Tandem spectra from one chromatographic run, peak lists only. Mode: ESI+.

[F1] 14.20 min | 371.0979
Ion m/z,I(rel)
149.0428,186
167.0495,213
225.0581,132
265.0212,118
267.0028,827
267.9959,179
268.0359,154
268.9927,356
281.0479,514
281.0771,165
282.0568,192
283.0346,112
283.2691,121
285.0062,999
286.0108,386
287.0008,113
299.0609,429
324.3193,275
325.3195,153
368.4234,201
369.2914,247
369.4286,596

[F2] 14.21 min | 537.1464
Ion m/z,I(rel)
129.9879,91
149.0398,118
207.0320,112
223.0612,386
224.0686,142
225.0595,163
256.2604,251
266.9964,279
267.9998,95
281.0726,125
283.2609,142
284.2966,156
285.0097,201
286.0162,238
299.0642,282
299.0924,96
355.0695,999
356.0732,195
357.0587,289
363.7746,99
381.7946,109
408.7827,178

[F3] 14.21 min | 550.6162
Ion m/z,I(rel)
207.0325,58
223.0642,805
225.0420,150
267.0048,251
281.0536,235
282.0771,40
285.0119,189
297.0849,99
298.3481,55
298.3706,41
299.0613,404
313.0757,54
341.0237,53
355.0667,999
359.0364,53
371.0945,77
373.0727,41

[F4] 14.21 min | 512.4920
Ion m/z,I(rel)
133.0826,81
169.1980,59
200.0670,53
224.0470,45
228.2393,105
229.2504,75
245.2264,50
256.2628,999
256.3171,66
257.2617,138
273.8438,44
274.2788,76
283.2616,780
284.2632,64
311.2928,58
318.7884,75
327.1911,43
350.1965,50
353.2626,52
363.7874,50
409.7816,52
430.3434,47

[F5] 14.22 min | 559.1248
Ion m/z,I(rel)
121.0995,15
223.0633,42
224.0662,33
225.0604,43
226.0674,13
227.0566,21
233.1855,10
278.2502,11
282.0489,12
283.0471,27
284.0509,12
285.0284,10
286.0077,13
287.0206,13
301.0697,18
356.0698,31
357.0673,67
358.0759,22
359.0570,26
360.0692,13
557.4318,16
559.1298,999

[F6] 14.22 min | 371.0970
Ion m/z,I(rel)
149.0420,225
225.0420,109
250.9666,171
265.0212,135
267.0044,856
267.9949,364
268.9805,271
281.0488,428
282.0568,160
283.2776,142
285.0128,999
286.0111,255
287.0146,134
299.0285,143
299.0630,448
300.0785,139
301.0714,121
324.3215,476
325.3301,125
368.4260,352
369.2943,321
369.4236,669

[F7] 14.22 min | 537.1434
Ion m/z,I(rel)
207.0288,283
223.0638,425
225.0782,216
256.2610,181
266.9978,532
268.0110,193
281.0548,483
284.2886,195
285.0077,421
286.0143,216
299.0615,483
311.2887,276
318.7881,207
341.0216,183
355.0678,999
356.0694,355
357.0715,186
359.0420,188
371.0979,211
408.7838,379
511.2390,200
535.3875,198

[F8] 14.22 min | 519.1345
Ion m/z,I(rel)
147.0655,55
149.0457,54
218.0246,40
281.0504,136
282.0478,58
299.0605,114
326.9636,41
517.3694,999

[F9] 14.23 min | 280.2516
Ion m/z,I(rel)
95.0861,999
97.0639,604
97.1010,847
100.0750,460
105.0688,115
107.0860,614
109.1012,492
111.0807,402
111.1155,205
114.0906,216
114.1259,118
119.0826,87
121.1012,423
123.1143,162
125.0951,156
128.1026,74
134.0980,192
135.1148,290
149.0213,200
149.1308,142
153.1248,89
240.2671,143

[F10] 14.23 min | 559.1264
Ion m/z,I(rel)
133.0952,24
202.7971,25
224.0682,23
225.0544,36
226.0544,53
227.0362,50
239.1056,20
242.0747,21
269.0034,49
278.2089,31
282.0503,29
282.2763,41
283.0396,35
284.0411,24
284.3020,21
286.0203,27
288.0056,21
288.9243,23
301.0564,29
357.0906,24
358.0750,37
559.1307,999

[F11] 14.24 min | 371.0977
Ion m/z,I(rel)
109.1000,198
149.0443,272
167.0555,159
200.0530,136
205.8589,150
216.8940,152
236.8849,145
267.0006,484
267.9969,193
268.9910,211
281.0429,581
283.2578,191
285.0082,965
286.0101,316
287.0057,223
299.0551,919
301.0859,168
324.3278,960
325.3293,693
368.4300,384
369.2993,742
369.4245,999

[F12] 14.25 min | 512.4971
Ion m/z,I(rel)
102.0896,62
133.0907,51
228.2285,84
256.2646,999
257.2704,174
258.2708,46
274.2746,62
275.2753,47
283.2646,638
284.2747,97
512.4984,510

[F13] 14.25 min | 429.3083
Ion m/z,I(rel)
97.1029,17
116.0532,30
119.0931,19
121.0997,29
127.1095,26
139.1082,39
167.1064,34
170.9994,29
185.1168,62
189.0153,75
199.0530,17
203.1248,29
301.1435,37
302.1369,21
311.2910,101
312.2933,24
315.1173,54
316.1203,54
410.4411,18
427.2505,52
427.3123,23
429.3145,999

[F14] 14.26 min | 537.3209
Ion m/z,I(rel)
115.9619,141
133.0835,265
183.0270,141
225.0394,139
256.2611,999
266.9914,166
282.2782,166
283.2610,466
284.3007,382
301.2995,179
302.3033,137
311.2998,831
311.3415,175
318.7899,239
320.2461,144
355.0704,360
355.1420,155
363.7881,581
408.7862,309
425.2123,232
426.7971,226
483.1516,150

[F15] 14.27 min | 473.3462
Ion m/z,I(rel)
116.0533,9
134.9982,9
149.0187,12
173.0626,9
184.8851,10
194.1198,12
210.1062,16
268.0937,10
322.3512,10
471.3622,218
473.3432,999

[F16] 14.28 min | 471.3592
Ion m/z,I(rel)
107.0552,33
127.9830,35
129.9898,43
133.0887,56
149.0260,35
172.1169,39
175.1039,38
187.0278,30
237.1128,29
268.8553,41
275.1984,30
280.2296,32
281.0841,32
300.1630,47
330.1153,52
343.7081,28
357.9004,31
377.7354,36
409.2405,33
469.3170,70
469.3654,31
471.3653,999

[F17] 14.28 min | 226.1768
Ion m/z,I(rel)
95.0841,648
96.9377,416
97.9467,251
100.9326,139
107.0860,272
109.0992,134
113.9372,114
114.9481,118
116.9708,816
117.9785,463
118.9364,168
118.9672,222
119.9731,157
124.9450,181
126.9661,999
127.9714,484
128.9631,245
129.0717,114
129.9701,290
131.0824,185
137.9659,116
147.1167,124

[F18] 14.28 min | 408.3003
Ion m/z,I(rel)
95.0356,113
99.9758,64
108.0401,115
112.0352,69
124.0699,81
127.1282,76
133.0966,69
150.0909,235
151.0922,101
164.1091,117
164.9851,74
178.1236,207
179.1333,140
196.1147,80
221.1754,113
250.1756,240
256.2656,75
295.1471,74
302.9316,68
405.2567,140
406.2631,999
406.3045,206

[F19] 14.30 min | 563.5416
Ion m/z,I(rel)
95.0878,80
95.0995,68
97.1013,134
101.0596,74
107.0844,93
111.1177,150
114.1069,69
121.0989,149
125.1356,72
128.1127,71
129.1271,81
163.1438,116
170.1549,118
181.1608,96
247.2430,227
265.2509,336
266.2502,119
282.2808,999
283.2837,342
561.1380,96
561.3953,783
561.4579,328

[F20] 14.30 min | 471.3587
Ion m/z,I(rel)
115.0828,594
123.1116,454
129.9860,611
132.9899,578
134.1078,479
135.1163,553
149.0238,701
174.1281,859
187.9187,446
191.1102,504
210.1136,611
233.0366,487
293.2071,479
301.1638,602
317.7449,504
332.2209,471
383.1301,487
383.9515,512
469.2689,520
469.3182,859
469.4060,999
469.4427,495

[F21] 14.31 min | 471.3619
Ion m/z,I(rel)
100.0754,39
107.9659,31
121.0997,30
129.9894,26
132.9848,25
133.0902,25
155.1209,25
184.8952,37
211.0249,30
239.0978,33
250.0950,29
286.1482,30
286.9866,26
309.2293,28
339.2004,30
344.8532,29
346.1252,26
361.8273,30
376.9647,30
423.4491,28
469.3135,78
471.3631,999

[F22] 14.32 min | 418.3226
Ion m/z,I(rel)
107.0825,655
119.0851,999
130.9979,577
132.1099,921
137.0960,633
140.0078,610
167.9913,577
172.0057,855
179.0133,988
184.0107,599
185.0247,744
211.0660,777
219.1824,621
219.9916,599
221.0132,655
224.1513,888
261.0376,577
298.2816,599
299.1324,610
302.2623,655
353.2190,644
416.3164,588

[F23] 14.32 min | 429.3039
Ion m/z,I(rel)
185.1204,142
203.1248,105
301.1414,68
315.1130,44
427.2456,999
427.3375,307

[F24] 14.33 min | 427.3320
Ion m/z,I(rel)
97.1107,56
111.9953,48
121.1004,99
127.1114,142
139.1115,244
139.9898,48
167.1029,200
170.0145,65
171.0013,114
176.9857,63
184.0171,77
185.1139,181
189.0129,176
190.0176,56
301.1498,183
302.1357,113
311.2934,245
315.1212,176
316.1391,68
425.2899,55
425.3619,60
427.3380,999

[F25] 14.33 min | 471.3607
Ion m/z,I(rel)
170.8816,26
174.1311,30
176.0952,29
185.9989,28
205.8561,29
214.8512,27
215.0759,27
233.1876,33
246.1721,34
253.9977,29
262.0605,29
277.2038,37
297.9689,55
308.0869,34
344.8129,36
359.2129,28
371.9548,44
373.8531,30
383.2807,26
396.3062,28
424.9263,34
471.3650,999

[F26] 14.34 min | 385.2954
Ion m/z,I(rel)
97.0617,22
97.1000,27
112.0778,38
116.0560,36
116.0824,22
120.0870,56
120.9569,25
124.0738,25
128.1366,32
135.1171,22
145.0957,27
147.0345,28
163.9994,26
170.1557,26
175.9981,24
199.1318,23
214.1565,108
215.1681,32
218.9328,21
233.9007,26
322.2291,23
385.2909,999

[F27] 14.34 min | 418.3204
Ion m/z,I(rel)
97.1074,446
119.0834,460
135.1147,652
140.0742,567
149.0185,899
163.0497,397
164.1021,404
167.0359,397
167.9926,999
169.0288,482
170.0078,538
186.0183,581
208.0779,468
214.0515,546
236.0997,418
251.2314,510
262.1030,404
285.2008,439
302.2415,496
384.1714,524
405.1957,517
416.3095,538

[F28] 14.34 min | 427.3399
Ion m/z,I(rel)
109.1005,41
121.1031,66
127.1095,81
139.1075,129
140.1237,33
165.0908,37
167.1030,176
171.0026,54
183.9984,49
184.8850,33
185.1146,109
186.0210,58
189.0149,158
198.0378,59
203.1244,72
301.1413,198
311.2992,135
315.1195,181
315.1639,33
316.1172,39
416.0074,33
427.3383,999

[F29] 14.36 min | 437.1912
Ion m/z,I(rel)
97.9694,71
116.9721,106
140.0673,69
141.9590,113
145.0189,64
155.0409,74
158.9903,123
159.9779,97
160.9895,97
173.0079,252
173.9999,80
181.0487,74
185.0088,105
189.0030,79
198.9986,154
199.0229,108
209.0783,65
245.0788,67
303.1453,69
313.1636,237
331.1773,95
437.1906,999

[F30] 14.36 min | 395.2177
Ion m/z,I(rel)
116.9781,508
126.9709,512
130.9970,342
142.9972,359
155.0179,275
157.0154,400
158.9937,566
167.0379,468
169.0304,249
170.9919,477
173.0110,603
174.9901,999
177.0037,284
181.0558,563
184.9856,778
185.0063,521
189.0062,440
191.0013,314
198.9996,503
200.9960,345
203.0171,261
313.1585,349

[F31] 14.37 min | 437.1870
Ion m/z,I(rel)
109.0984,57
116.9788,57
127.9898,57
141.9565,54
141.9954,78
158.9926,139
167.0389,56
168.0314,64
170.9937,93
173.0114,102
174.9984,63
185.0544,62
187.0029,85
189.0011,99
191.0075,67
198.9931,76
199.0261,72
255.0752,52
270.0696,53
313.1611,55
313.1815,70
437.1915,999

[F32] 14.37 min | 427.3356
Ion m/z,I(rel)
121.0991,67
127.1137,45
140.1108,35
140.1398,28
158.0104,28
167.1006,127
170.0039,37
171.0047,89
172.0103,32
186.9948,26
189.0153,98
198.0166,30
203.1234,75
298.1201,28
301.1411,79
309.2714,30
311.2909,49
311.3308,34
315.1188,210
315.1562,31
316.1731,31
427.3370,999

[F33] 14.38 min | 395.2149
Ion m/z,I(rel)
116.9740,441
126.9678,661
131.0008,307
143.0030,229
152.9960,265
158.9877,324
160.9898,267
167.0103,304
167.0399,247
170.9895,344
172.9984,251
174.9883,999
181.0503,470
184.9855,754
186.9770,381
189.0031,525
193.0473,269
199.0005,410
199.0235,366
200.9973,227
201.0317,287
209.0790,415

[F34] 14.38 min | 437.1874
Ion m/z,I(rel)
141.9570,299
157.0749,97
158.9948,155
160.9864,129
169.0520,87
170.0019,92
170.9947,134
174.9896,184
184.0209,90
185.0101,132
186.9976,87
189.0219,102
190.9995,94
201.0421,82
213.0390,93
275.1293,100
303.1165,173
304.1479,83
313.1602,205
331.1745,99
367.2198,97
437.1934,999

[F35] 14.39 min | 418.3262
Ion m/z,I(rel)
111.0439,661
118.9747,700
121.0982,596
150.0887,739
158.0043,856
159.9934,649
161.1550,674
167.9970,649
169.1281,649
175.1440,714
183.0963,596
185.0594,843
203.8906,661
206.1103,623
214.9806,739
220.1693,661
252.1529,726
257.1825,649
302.2503,999
324.8211,610
336.2766,765
416.3191,649

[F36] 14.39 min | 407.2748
Ion m/z,I(rel)
113.1372,49
127.1463,58
149.0220,70
165.0170,501
166.0170,133
169.1932,47
183.0303,104
221.1771,52
250.1755,40
360.3208,164
391.3304,61
405.2586,999
405.3597,54

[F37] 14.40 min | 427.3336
Ion m/z,I(rel)
95.0898,31
115.9684,34
121.0975,101
139.1105,79
151.0354,30
158.0001,31
167.1063,133
184.0037,116
184.0385,38
185.1135,113
189.0156,180
190.0400,39
197.0113,35
202.0410,35
203.1239,44
229.1240,38
301.1385,149
309.2741,65
311.2882,120
315.1147,91
425.2973,49
427.3374,999

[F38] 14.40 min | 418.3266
Ion m/z,I(rel)
117.9587,693
124.0731,623
133.0984,964
155.0197,835
165.1220,634
167.9926,693
174.1246,893
175.9951,682
184.0159,705
185.9995,670
186.0233,999
188.0191,576
219.9902,588
233.1194,611
275.1126,599
293.1335,623
298.0576,576
302.2323,823
302.2990,646
304.1135,588
336.3308,764
399.2465,588

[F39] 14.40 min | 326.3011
Ion m/z,I(rel)
95.0868,48
102.0902,150
115.9655,47
116.1085,92
126.9668,57
187.1489,45
210.8873,64
215.8854,48
230.8626,77
233.9066,42
284.2946,999
285.2960,158
286.2977,55

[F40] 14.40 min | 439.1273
Ion m/z,I(rel)
113.9625,248
116.0494,225
128.1183,125
141.9568,182
142.0175,119
153.1332,143
159.9699,154
171.0089,127
172.1065,123
186.9806,121
209.0768,145
211.0776,141
217.0541,123
224.1891,133
247.9557,150
261.1347,125
286.1210,121
303.1148,194
315.1510,172
374.1814,135
437.1898,999
437.2814,139

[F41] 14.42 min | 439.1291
Ion m/z,I(rel)
97.9687,91
116.0520,233
126.0870,90
134.1128,107
141.0729,126
141.9590,133
149.0324,202
151.0306,88
157.0233,93
172.1322,88
175.0083,117
185.1070,95
188.0114,90
193.0169,107
279.8118,93
284.2942,205
309.0709,93
327.2806,95
330.1877,88
351.2159,93
437.1903,999
437.2605,210

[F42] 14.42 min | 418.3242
Ion m/z,I(rel)
111.0386,437
119.0913,482
147.1140,375
149.0246,705
158.9839,401
163.0385,500
167.9921,999
188.0052,508
202.0382,562
213.0346,696
226.9948,544
236.2492,517
251.0868,615
256.1005,553
284.3134,384
297.2794,455
300.1642,437
311.0095,428
330.1980,437
331.2036,517
350.6593,473
416.4458,401

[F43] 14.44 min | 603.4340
Ion m/z,I(rel)
101.0592,69
133.0913,56
171.0987,62
244.0775,43
285.8057,41
306.1971,56
313.7120,41
318.2442,71
320.2469,128
320.2687,95
329.1752,67
330.2191,43
334.2266,54
383.1075,56
389.2961,41
448.2988,43
455.1326,47
467.8012,46
496.3287,47
526.3369,48
573.4039,45
603.4427,999

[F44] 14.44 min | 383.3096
Ion m/z,I(rel)
95.0858,160
116.0542,146
121.0588,99
135.1130,175
143.0007,88
165.0287,85
167.1386,106
169.0112,127
170.0242,100
171.9815,81
172.0326,81
174.0038,124
183.0501,111
184.0295,108
187.0769,88
188.0162,130
218.0777,97
223.1049,116
252.1017,95
294.3086,266
338.3751,99
383.3152,999

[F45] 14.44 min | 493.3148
Ion m/z,I(rel)
95.0891,22
198.1899,11
214.1196,11
227.0338,11
230.0515,15
258.0598,11
267.8442,13
284.2867,12
316.7878,16
318.7831,29
318.8178,12
336.8106,11
364.8080,13
368.6926,11
381.1841,15
381.2279,13
381.8118,12
410.1061,11
413.3284,16
491.3052,13
491.3516,24
493.3103,999

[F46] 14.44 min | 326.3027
Ion m/z,I(rel)
102.0909,103
116.1052,49
284.2935,999
285.2976,176

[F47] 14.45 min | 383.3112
Ion m/z,I(rel)
97.1014,67
110.9583,61
116.0676,61
118.9646,63
121.0647,73
145.0913,64
154.0127,63
154.9873,61
159.9648,67
170.0283,73
184.0286,125
184.8855,75
200.2279,59
209.0793,61
213.0329,83
221.1846,80
232.1059,68
303.3079,83
326.2215,84
333.2116,65
336.2208,67
383.3128,999

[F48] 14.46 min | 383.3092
Ion m/z,I(rel)
95.0858,51
119.0928,39
128.1044,32
135.0035,41
142.1201,34
146.0879,32
155.9978,40
171.1347,32
184.0236,69
185.0423,44
187.0120,34
195.0587,32
198.0137,63
198.0430,34
202.0365,50
241.1049,32
269.0888,38
335.1965,39
338.3492,32
352.1733,38
358.3549,34
383.3122,999

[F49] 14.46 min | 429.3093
Ion m/z,I(rel)
119.0859,205
121.9640,126
127.1075,177
139.1172,233
149.0981,205
165.0121,191
170.0061,149
171.0284,175
174.0069,161
185.1165,251
188.0170,126
189.0178,638
203.1313,172
301.1493,377
302.1451,184
311.2902,999
312.3150,228
315.1185,293
319.0717,130
388.1319,186
427.2470,310
427.3562,545

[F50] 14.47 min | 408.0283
Ion m/z,I(rel)
96.9489,135
108.0862,75
109.1089,76
119.0470,98
119.0840,127
128.9211,679
130.9366,280
132.9327,105
133.0823,111
140.9853,79
165.0160,132
167.9911,312
168.0240,113
170.0100,101
196.1052,96
207.0267,74
213.1184,85
250.1681,89
349.1797,76
405.2584,228
406.2548,999
406.3103,258

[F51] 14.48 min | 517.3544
Ion m/z,I(rel)
515.3923,999

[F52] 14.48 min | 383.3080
Ion m/z,I(rel)
116.0589,46
128.0657,45
152.9935,51
155.0184,54
155.9948,45
165.0067,60
169.0064,51
172.0279,51
174.0050,54
183.9961,48
184.0378,72
184.9982,43
186.0270,63
187.0004,40
188.0241,60
201.0148,49
202.0130,49
206.0425,54
211.0363,49
233.0767,62
295.0874,43
383.3106,999

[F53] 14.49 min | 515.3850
Ion m/z,I(rel)
115.1090,26
147.0773,27
197.1044,25
205.0784,27
228.2248,32
229.2505,31
238.1492,30
256.2628,264
257.2644,282
283.2596,153
284.2638,163
285.2984,26
311.3000,57
312.3034,37
318.2419,33
360.7992,28
373.2465,27
439.2849,28
495.2175,42
512.5079,31
513.5049,219
515.3912,999

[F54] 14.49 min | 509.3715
Ion m/z,I(rel)
123.0484,33
133.0838,61
158.9849,34
228.2279,176
256.2618,683
257.2704,33
272.2542,37
274.2830,39
283.2641,546
290.2011,30
305.7991,35
311.3200,59
343.1649,45
351.7180,30
356.7164,29
357.8324,45
363.8038,31
372.1821,38
406.7740,37
477.6838,35
507.3268,135
509.3790,999

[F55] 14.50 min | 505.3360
Ion m/z,I(rel)
123.1218,196
132.0750,192
137.0922,233
171.8676,242
174.1324,201
190.0296,213
197.0691,270
199.0633,196
210.1039,184
210.1231,201
252.8653,368
252.9592,205
253.0099,295
280.8673,217
344.0896,188
350.8359,209
379.4242,180
502.3939,192
503.3180,266
503.3802,999
503.4387,340
503.5016,315

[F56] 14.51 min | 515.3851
Ion m/z,I(rel)
123.1151,25
155.0139,26
155.1009,27
165.0933,26
189.0114,25
203.0099,23
229.2253,37
256.2635,246
257.2621,174
283.2665,112
284.2664,114
311.2844,26
313.3024,23
326.8665,23
343.1525,25
433.1566,25
472.3573,27
512.5009,26
513.3791,31
513.4142,55
513.5038,162
515.3897,999

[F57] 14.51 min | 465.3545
Ion m/z,I(rel)
113.1357,31
119.0927,32
133.0831,64
135.1322,38
158.0923,32
158.9967,38
168.9913,34
170.1103,36
172.0186,38
209.0726,34
211.1382,39
213.2004,43
239.1458,46
245.1558,34
273.2590,36
278.0674,32
328.2501,34
356.2404,31
375.2098,46
463.2978,318
463.3590,91
465.3523,999

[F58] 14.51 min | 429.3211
Ion m/z,I(rel)
102.0890,14
121.0969,34
127.1078,24
139.1110,42
167.1056,26
168.1017,14
185.1125,35
185.9915,22
189.0156,28
189.0588,14
197.0170,15
203.1225,24
301.1389,45
311.2922,142
312.3034,14
315.1163,60
316.1178,15
346.2869,14
427.2513,37
427.3355,176
427.4003,20
429.3186,999

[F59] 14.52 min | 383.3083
Ion m/z,I(rel)
97.1002,6
128.9341,5
139.9200,7
141.0172,8
162.9182,7
167.0188,10
167.0466,7
170.0069,11
172.9881,6
175.0219,6
184.0052,8
184.0308,8
185.0124,7
186.0127,9
198.0401,6
200.9920,8
201.0125,8
335.0996,7
349.1775,6
381.2745,7
381.4615,6
383.3113,999

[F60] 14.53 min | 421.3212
Ion m/z,I(rel)
98.0274,106
129.9868,136
135.1214,108
170.9899,113
173.0258,159
183.9949,211
184.8849,106
187.0009,104
193.9716,104
209.1135,111
211.0111,134
221.0520,111
242.0565,119
255.1653,127
267.9014,115
302.2595,121
337.2677,206
392.1842,121
398.1859,129
405.2160,186
419.2783,999
421.3259,957

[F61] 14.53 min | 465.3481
Ion m/z,I(rel)
109.1066,112
133.0808,49
149.0212,57
163.1479,48
197.0430,53
206.0852,48
223.0553,53
224.0684,56
233.0446,47
243.8570,60
275.0501,71
280.1833,47
280.2804,52
281.0575,102
294.2420,52
336.3421,55
339.2055,59
348.7885,50
375.3304,54
449.4152,48
463.3001,347
465.3548,999

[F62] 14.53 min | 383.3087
Ion m/z,I(rel)
116.0536,6
170.0048,8
174.0039,8
176.0210,6
176.9806,5
182.9893,6
185.0430,6
187.0031,13
201.0155,5
294.3080,5
383.3117,999

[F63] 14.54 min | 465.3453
Ion m/z,I(rel)
107.0856,57
111.1142,45
133.0912,85
156.0690,48
177.0288,53
183.1650,50
189.0168,46
200.0679,50
221.2220,45
224.2125,46
244.1716,48
252.0799,46
254.1058,48
256.2652,53
294.9620,44
337.1633,46
339.2184,43
425.3178,48
447.2611,44
463.3038,356
463.3449,195
465.3473,999

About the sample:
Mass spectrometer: compact
Preparation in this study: Cultures grown on Cheese Curd Agar, extracted with acetonitrile, analysed by LC-MS/MS on a Bruker compact instrument.
Study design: Wild type and laeA regulator mutant Penicillium solitum were grown on cheese curd agar and extracted with acetonitrile. The design compares the secondary metabolite profiles of the mutant with wild type, with an uninoculated agar control.
Sample: medium: Cheese Curd Agar; extract: acetonitrile; method: LC-MS/MS, Bruker compact; run type: medium control
Study: 20200304 WT laeA P.solitum extracts
Tags: fungi, laeA
